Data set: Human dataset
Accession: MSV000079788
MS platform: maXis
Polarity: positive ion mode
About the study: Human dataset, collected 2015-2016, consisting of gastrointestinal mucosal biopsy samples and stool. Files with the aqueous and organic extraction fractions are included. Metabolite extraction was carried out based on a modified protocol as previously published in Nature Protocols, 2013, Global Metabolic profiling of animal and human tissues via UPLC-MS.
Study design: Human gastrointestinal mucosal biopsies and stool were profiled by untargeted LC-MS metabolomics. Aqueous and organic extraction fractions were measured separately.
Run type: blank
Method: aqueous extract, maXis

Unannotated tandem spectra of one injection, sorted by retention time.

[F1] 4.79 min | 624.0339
622.0292 100
540.0052 16
477.9878 7
393.9693 4
558.0161 4
475.9926 4
455.9863 3
624.0323 3
541.0087 3
415.9708 2
413.9773 2
331.9538 2

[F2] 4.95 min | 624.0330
622.0288 100
540.0045 13
558.0149 5
477.9890 5
455.9864 3
393.9698 3
475.9930 3
624.0335 3
415.9726 2

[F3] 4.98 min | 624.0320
622.0289 100
540.0046 12
477.9894 4
558.0167 4
393.9697 4
475.9934 3
455.9860 3
413.9765 2
624.0314 2
541.0060 2

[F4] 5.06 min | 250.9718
115.9592 100
133.9684 30
113.9625 15
128.9437 13
97.9706 12
150.9948 12
170.9588 11
193.9694 11
194.9007 11
182.9148 11
206.1190 11
151.9758 10
184.9278 10
203.0484 10
132.9698 9
203.9388 9
134.9714 9
170.8814 9
178.9383 9
181.9127 9
199.9334 9
154.9553 9
180.9969 9
195.1228 9
217.1206 9
167.9166 9
195.0963 9
178.8905 8

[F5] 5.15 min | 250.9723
115.9593 100
133.9710 75
117.9622 27
116.9610 22
129.9781 18
113.9610 18
168.9278 17
99.9917 16
152.9428 16
167.9154 16
229.9309 16
216.9010 16
150.9117 16
229.9038 15
108.9121 15
184.9224 15
203.9370 15
147.9667 15
168.9459 14
206.9131 14
149.9390 14
183.9209 14
212.9466 14
226.9656 14
166.9212 13
132.9904 13
229.9882 13
229.0697 12

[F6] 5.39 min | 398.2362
115.9581 100
373.9612 30
247.9342 29
133.9687 22
113.9625 20
393.9702 18
309.9499 18
313.9516 17
246.9198 17
269.9415 16
331.9513 15
289.9396 15
187.0096 15
315.7907 14
316.9869 14
311.9514 13
125.9895 13
271.9297 13
332.9551 13
141.9628 12
150.0753 12
196.9597 12
306.9868 11
301.0965 11
117.9631 11
229.9185 11
248.9417 11
270.9218 11

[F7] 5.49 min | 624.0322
622.0289 100
540.0051 14
477.9890 6
558.0133 4
393.9708 4
475.9930 4
624.0309 3
455.9859 3
413.9769 2

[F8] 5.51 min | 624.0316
622.0292 100
540.0062 14
477.9876 6
558.0169 5
393.9697 5
455.9870 4
475.9928 4
413.9762 3
415.9723 3
624.0330 2
331.9538 2

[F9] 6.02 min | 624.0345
622.0292 100
540.0058 17
558.0159 7
477.9882 6
393.9696 4
475.9915 4
624.0317 4
413.9757 4
331.9519 3
455.9885 3
415.9714 3
541.0079 2

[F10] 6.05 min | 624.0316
622.0291 100
540.0048 12
477.9885 6
558.0161 5
393.9700 4
455.9865 3
624.0338 3
413.9754 3
475.9930 3
289.9442 2
331.9541 2
415.9726 2

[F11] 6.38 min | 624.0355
622.0289 100
540.0062 13
477.9883 6
558.0176 6
455.9884 3
331.9536 3
475.9946 3
393.9709 3
624.0328 3
351.9588 2
413.9738 2
415.9704 2

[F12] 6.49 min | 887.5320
627.5152 100
283.0108 78
341.2914 72
629.5294 42
628.5192 37
605.5300 24
342.2981 22
203.1741 18
184.0659 15
885.5096 12
111.1156 12
887.5253 11
630.5301 10
119.0783 10
627.5994 9
287.2239 8
606.5384 7
121.0970 7
625.5001 7
603.5209 7
328.9713 7
143.0828 6
137.1282 6
268.2987 6
608.5549 6
654.3301 6
623.1210 6
123.1189 6

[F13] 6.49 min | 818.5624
184.0667 100
633.5587 37
631.5469 26
632.5450 21
634.5644 15
630.5266 7
635.5634 6
605.5239 6
185.0713 5
266.2473 5
135.1091 5
352.2784 5
339.2818 4
186.0688 4
629.5308 4
380.3010 4
342.2951 4
264.2554 4
675.6016 4
265.3117 3
674.5966 3
323.2923 3
95.1007 3
815.4957 3
172.7888 3
618.5793 3
111.1125 3
630.7906 3

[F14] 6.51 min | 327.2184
327.2180 100
325.2050 41
149.0194 16
233.8929 15
243.8750 14
192.8687 12
202.8626 10
112.9934 10
215.8798 9
213.1169 9
151.0267 9
206.0726 9
196.9926 9
220.8524 9
235.8882 9
325.1411 9
207.9601 8
221.8638 8
70.0166 8
238.8802 8
251.8969 8
261.8944 8
95.0801 8
196.8587 8
135.0688 8
142.9780 8
150.0241 8
200.9769 8

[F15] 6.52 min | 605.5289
327.2189 100
328.2222 30
301.1313 21
325.2059 16
605.5206 14
302.1341 9
121.0961 8
109.0961 6
329.2239 5
326.2068 5
265.2455 4
324.2020 4
214.7944 4
345.2318 4
373.1809 4
603.6362 4
182.1591 4
126.0199 4
265.9431 4
302.0919 4
469.8096 4
182.0580 4
303.1421 4
344.9661 3
259.2307 3
272.1147 3
323.2431 3
328.2971 3

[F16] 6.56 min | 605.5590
327.2341 100
328.2373 34
301.1476 17
605.5633 15
267.2709 14
326.2206 13
325.2162 11
329.2450 11
603.5445 10
265.2567 10
207.1028 9
247.2480 9
293.1752 9
602.5240 8
121.0662 7
95.0860 7
271.0865 7
313.0826 7
121.1060 7
327.3103 7
98.9883 6
267.1474 6
188.9699 6
250.9704 6
308.0453 6
464.3899 6
498.1188 6
123.1198 6

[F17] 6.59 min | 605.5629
327.2368 100
328.2394 35
605.5620 12
325.2175 10
263.1711 6
109.1308 5
207.1099 5
603.5565 5
97.0700 5
313.1584 5
301.1479 5
327.2983 5
368.2596 4
326.2155 4
334.9834 4
495.2114 4
513.8605 4
444.6960 4
475.4366 4
526.8467 4
137.1404 4
209.1172 3
289.2557 3
115.9646 3
131.0888 3
146.8264 3
160.9800 3
415.1529 3

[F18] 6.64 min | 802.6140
661.5974 100
662.6019 55
184.0707 29
265.2459 17
659.5786 15
619.5538 14
204.0848 14
605.5383 12
137.1279 12
663.6085 12
135.1145 8
308.2867 8
95.0849 8
620.5472 8
310.3053 6
275.0886 6
155.0107 6
607.5388 6
339.2782 6
802.6168 6
149.1306 6
153.1243 5
199.9886 5
264.2609 5
616.5289 5
632.6260 5
266.2480 5
694.6506 5

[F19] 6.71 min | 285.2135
285.2126 100
173.1286 11
143.0825 11
145.0993 11
201.1214 11
105.0664 9
147.1134 9
169.0952 9
229.1524 9
155.0812 8
215.1364 8
149.1313 8
157.0955 8
225.1556 8
159.1139 8
213.1618 8
109.0976 8
133.1008 7
187.1045 7
159.0765 7
177.1263 7
189.1201 7
229.1893 7
135.1134 7
125.0896 7
283.1968 7
173.0931 6
129.0600 6

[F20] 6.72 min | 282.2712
149.1263 100
195.1103 95
159.1116 84
105.0688 79
171.0734 78
203.1436 75
143.0771 71
147.0802 71
185.0907 69
209.1284 69
119.0804 67
183.1130 64
220.8625 64
228.8856 63
215.1351 62
255.1654 62
135.1153 61
121.0979 59
150.0195 59
149.0183 55
253.1524 54
115.0721 52
240.1443 51
115.9575 48
242.1607 48
97.1024 47
269.1863 46
111.0723 45

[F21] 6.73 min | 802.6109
661.5917 100
184.0677 44
662.5972 37
663.6025 16
619.5491 14
605.5301 12
660.5858 8
339.2805 8
308.2874 7
125.1296 6
135.1104 6
620.5433 5
659.5833 5
661.7104 5
104.1033 5
192.1831 5
204.0841 5
279.2227 5
620.5912 5
664.5995 4
265.2435 4
662.6878 4
302.3473 4
141.1239 4
603.5162 4
189.1174 4
617.4843 4
316.1113 4

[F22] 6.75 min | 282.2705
192.8685 100
233.8886 95
121.1006 92
95.0814 87
150.0219 86
107.0782 79
210.8746 79
209.0921 78
135.1123 73
171.1131 73
145.0951 72
203.1359 72
93.0682 72
235.8794 71
197.1278 70
201.1236 70
141.0670 69
257.2250 68
202.8640 68
240.2559 64
91.0530 63
215.1366 61
157.0943 59
247.2329 54
169.0975 53
159.1410 50
228.8899 50
97.0697 49

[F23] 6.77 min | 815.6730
184.0680 100
633.5628 26
631.5436 21
629.5364 18
632.5504 14
207.9917 14
634.5641 7
339.2768 7
630.5305 6
341.2968 6
185.0707 6
606.5477 5
627.5121 4
186.0749 4
264.2611 3
813.5104 3
631.6923 3
674.5967 3
628.5184 3
675.6078 3
673.5898 3
120.9625 3
125.0003 2
135.1170 2
352.2718 2
340.2912 2
630.5910 2
208.9959 2

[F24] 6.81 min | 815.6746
184.0679 100
631.5436 21
633.5591 18
629.5292 16
207.9922 14
185.0700 10
632.5477 8
630.5349 8
120.9638 5
675.6099 5
634.5614 5
627.5118 5
265.2450 4
605.5327 4
352.2750 3
339.2836 3
337.2517 3
341.2968 3
151.1486 3
163.1415 3
370.3290 2
123.1122 2
628.5184 2
208.9942 2
98.9838 2
135.1077 2
107.0852 2
109.1009 2

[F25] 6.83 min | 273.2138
273.2142 100
201.1594 44
191.1362 31
258.1919 31
149.1306 29
107.0811 29
135.0769 26
95.0829 23
163.1079 23
109.0978 22
188.1167 22
189.1544 21
134.1032 20
121.0987 18
217.1504 17
145.0969 17
143.0801 17
149.0928 16
163.1412 16
110.0990 16
165.1244 16
173.1287 16
91.0527 15
123.1143 15
161.1256 15
137.0913 15
195.1105 15
147.1128 14

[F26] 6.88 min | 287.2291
287.2307 100
161.1260 27
185.1297 23
285.2136 22
135.0770 21
159.1125 19
107.0816 18
173.1270 17
119.0824 17
147.1125 16
285.2906 15
137.1279 15
149.0916 14
269.2188 14
109.0628 13
227.1707 13
177.1207 13
95.0808 13
139.1071 13
215.1757 12
175.1428 12
151.1066 12
164.1166 12
144.0855 12
135.1163 12
129.0678 11
145.0947 11
245.1824 11

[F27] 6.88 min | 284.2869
284.2844 100
107.0818 29
157.0974 29
159.1141 27
173.1293 25
269.2181 24
213.1557 24
134.0947 23
201.1221 21
173.0916 20
121.0971 19
171.1138 19
135.1145 18
135.0743 18
161.0895 17
161.1286 17
149.1314 15
187.1433 15
109.0997 14
145.0959 14
155.0840 13
197.0883 13
199.1400 13
282.2139 13
242.1567 12
245.1796 12
119.0831 12
191.1362 12

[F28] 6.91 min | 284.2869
284.2863 100
145.0962 68
121.0957 67
147.1107 62
119.0798 61
135.0783 57
109.0978 56
269.2184 52
123.1141 51
143.0796 48
282.2134 48
159.1128 41
95.0825 40
159.0734 39
107.0824 39
149.0919 38
231.1695 36
129.0688 36
203.1394 35
205.1486 35
187.1059 33
187.1413 33
217.1536 33
157.0995 32
171.1100 32
123.1362 31
215.1350 31
215.8778 30

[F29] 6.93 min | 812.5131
184.0676 100
207.9918 67
627.5119 22
629.5278 19
628.5146 17
631.5475 16
339.2797 12
337.2623 11
630.5371 11
605.5246 11
267.2602 10
341.2926 9
208.9890 9
675.6085 8
812.5170 8
606.5312 7
133.0988 6
135.1107 6
203.1744 6
725.4838 6
110.0153 6
185.0693 5
551.4886 5
340.2876 4
423.3696 4
670.6101 4
376.2841 4
422.3214 4

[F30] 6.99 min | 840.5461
184.0677 100
655.5469 99
207.9917 59
577.4977 56
657.5585 37
656.5428 37
578.5047 35
653.5246 31
659.5751 30
654.5305 26
658.5631 20
579.5099 19
123.1117 19
652.5217 18
97.0973 18
265.2466 17
239.2294 16
185.0710 16
605.5306 16
838.5400 15
108.0828 15
363.2789 15
109.0984 14
155.0066 14
341.2939 14
221.2337 13
339.2816 12
389.2907 12

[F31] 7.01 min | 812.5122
184.0679 100
207.9928 79
629.5283 33
627.5159 20
631.5479 20
605.5301 20
120.9616 19
630.5316 11
628.5182 10
341.2923 9
363.2776 9
267.2591 9
606.5352 9
607.5261 9
812.5118 8
461.2477 8
673.6014 7
726.4859 7
264.2553 7
339.2782 6
110.0221 6
669.5909 6
185.0703 6
340.2809 6
337.2650 6
361.2598 5
189.9787 5
551.5003 5

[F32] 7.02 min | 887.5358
283.0091 100
627.5135 87
341.2927 52
628.5173 37
629.5332 28
605.5298 27
184.0626 23
342.2952 19
630.5239 17
885.5111 16
284.0143 16
267.2581 14
606.5336 14
631.5321 14
137.1266 12
269.2222 12
161.1305 11
119.0784 11
625.4907 10
887.5452 10
133.0979 10
343.3052 10
343.2548 9
868.7186 9
155.0102 8
162.9697 8
599.4107 8
121.0987 7

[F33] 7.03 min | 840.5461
184.0678 100
655.5452 28
656.5502 24
207.9913 22
653.5292 18
659.5815 15
579.4966 11
578.5082 10
350.2626 9
577.5026 9
657.5554 8
135.1120 8
580.5203 8
119.0821 8
658.5544 8
697.5825 7
267.2534 7
265.2419 7
120.9633 7
185.0726 7
113.1268 6
654.5374 6
137.1316 6
93.0667 6
292.0867 6
401.2877 6
109.0956 6
155.0056 6

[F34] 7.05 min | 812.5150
184.0674 100
207.9917 83
629.5267 21
631.5402 17
337.2641 13
630.5305 13
628.5150 13
627.5121 12
812.5119 12
605.5292 10
155.0120 8
247.2329 7
725.4858 7
265.2465 7
338.2614 6
365.2948 6
119.0820 6
341.2952 6
474.3548 6
120.9651 5
675.6107 5
551.4894 5
185.0727 5
607.5419 5
121.0983 5
149.1277 5
111.1127 5
61.0463 5

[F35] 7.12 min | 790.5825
605.5673 100
606.5712 43
607.5734 10
341.3147 8
265.2594 7
603.5518 7
339.2982 7
352.2947 6
267.2743 6
184.0770 5
123.1210 4
604.5556 3
135.1216 3
247.2498 3
155.0153 3
354.3096 3
353.2989 3
109.1044 3
137.1375 2
421.2818 2
163.1522 2
111.1197 2
95.0882 2
165.1682 2

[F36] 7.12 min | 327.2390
327.2393 100
215.8962 23
285.2855 23
256.2723 23
233.9018 22
183.1269 15
124.0983 14
109.1044 13
269.1919 13
89.0606 13
267.1444 12
178.1793 12
157.1006 12
251.9169 12
135.1189 11
154.0337 11
243.8931 11
97.0844 11
211.1876 11
121.1072 10
145.0720 10
212.8779 10
253.9138 10
175.1591 10
167.1526 10
194.8708 10
210.8873 10
162.9949 9

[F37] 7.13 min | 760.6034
184.0787 100
577.5352 17
185.0840 13
339.3023 10
758.5822 9
352.2897 7
125.0027 6
186.0809 6
619.6210 6
264.2750 5
261.1195 5
578.5361 5
151.1754 5
182.8392 4
340.2973 4
478.3307 4
413.2866 4
137.1366 4
479.3486 4
318.8175 4
374.0831 4
205.1022 3
126.0568 3
155.0159 3
294.3293 3
341.3044 3
109.1054 3
110.0741 3

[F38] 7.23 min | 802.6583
661.6327 100
662.6376 33
184.0795 30
619.5818 18
605.5688 16
109.1025 11
397.3763 10
659.6157 10
125.0040 10
195.0050 8
606.5694 8
265.2627 8
308.3052 8
663.6381 8
396.3005 8
339.2926 7
111.1197 7
136.1289 7
417.7499 6
382.3927 6
621.5674 6
621.5989 6
187.0926 6
281.2522 6
748.6293 6
137.1376 6
123.1235 6
499.6773 6

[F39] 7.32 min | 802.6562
661.6342 100
662.6327 43
184.0789 29
663.6473 19
619.5866 17
660.6172 17
605.5742 15
195.0135 14
606.5750 14
109.1038 12
366.4088 11
309.3223 11
339.3016 11
437.3546 10
658.6168 10
264.2838 10
664.6315 10
249.2679 9
127.0616 9
603.5619 9
607.5692 9
534.8911 9
265.2612 9
97.1065 8
400.9919 8
503.3814 8
376.9743 8
123.1205 8

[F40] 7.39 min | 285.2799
192.8753 100
233.9017 87
210.8852 74
115.9661 72
215.8918 42
202.8702 36
238.8793 34
194.8734 33
234.9002 31
220.8701 31
228.8981 30
212.8799 30
230.8703 29
232.8592 26
222.8686 24
240.8795 24
117.9595 24
235.8958 24
217.8877 23
123.1179 22
147.1182 22
185.8796 21
133.1025 19
242.8783 19
221.8656 18
251.9092 18
116.9720 17
216.8932 17

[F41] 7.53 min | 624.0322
622.0293 100
540.0073 14
477.9880 7
475.9926 5
413.9761 5
393.9717 5
558.0146 5
624.0385 3
455.9844 3
331.9562 3

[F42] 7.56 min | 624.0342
622.0290 100
540.0060 12
477.9887 9
393.9710 5
475.9928 4
558.0149 4
624.0341 3
413.9750 3
351.9587 3
455.9874 3
415.9718 2
541.0063 2

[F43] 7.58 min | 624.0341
622.0290 100
540.0054 11
477.9906 7
558.0139 6
475.9937 4
624.0319 3
413.9761 3
455.9890 3
393.9689 3
415.9693 3
331.9528 3
541.0067 2

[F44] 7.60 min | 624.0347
622.0295 100
540.0046 16
477.9871 5
393.9727 4
475.9939 4
558.0153 4
455.9857 3
413.9720 3
415.9727 2
541.0097 2

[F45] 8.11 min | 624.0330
622.0289 100
540.0049 12
477.9883 6
558.0148 6
393.9695 4
455.9853 3
624.0334 3
413.9769 3
475.9903 3
331.9532 2
541.0087 2

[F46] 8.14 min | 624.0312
622.0288 100
540.0057 15
477.9879 6
393.9680 4
558.0148 4
475.9913 3
624.0324 3
455.9865 3
413.9784 3
331.9539 2
415.9694 2

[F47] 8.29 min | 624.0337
622.0286 100
540.0046 15
477.9883 7
558.0152 6
393.9705 4
455.9871 3
475.9926 3
331.9530 3
624.0358 2
413.9784 2
415.9718 2
541.0078 2

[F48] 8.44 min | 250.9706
115.9591 100
133.9700 25
113.9645 17
117.9594 12
185.9293 12
149.9352 11
116.9613 10
114.9642 10
203.9447 10
149.9053 9
195.8677 8
201.9485 8
148.9112 7
181.0346 7
52.0720 7
157.8914 7
190.8977 7
195.9267 7
151.1096 7
133.0684 6
168.0403 6
173.1024 6
200.8761 6
170.9548 6
189.9267 6
213.8904 6
227.8859 6
163.8919 6

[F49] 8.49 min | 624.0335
622.0284 100
540.0055 13
477.9871 6
558.0164 6
393.9686 4
455.9859 3
475.9925 3
624.0314 2
331.9518 2
413.9763 2

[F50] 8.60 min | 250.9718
115.9588 100
133.9686 27
113.9621 18
90.9018 8
170.9333 8
100.9920 8
124.0345 7
209.1205 7
116.9630 7
134.9722 6
162.9059 6
117.9614 6
146.9191 6
203.9350 6
167.9449 6
231.7822 6
207.9523 6
118.9149 6
168.0325 6
188.9500 6
156.9835 6
190.9169 6
131.9735 5
151.9773 5
168.9148 5
190.8712 5
198.8612 5
204.8822 5

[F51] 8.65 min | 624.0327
622.0287 100
540.0056 17
558.0163 5
477.9878 5
475.9937 3
624.0323 3
393.9695 3
331.9526 2
415.9711 2
455.9882 2
413.9754 2
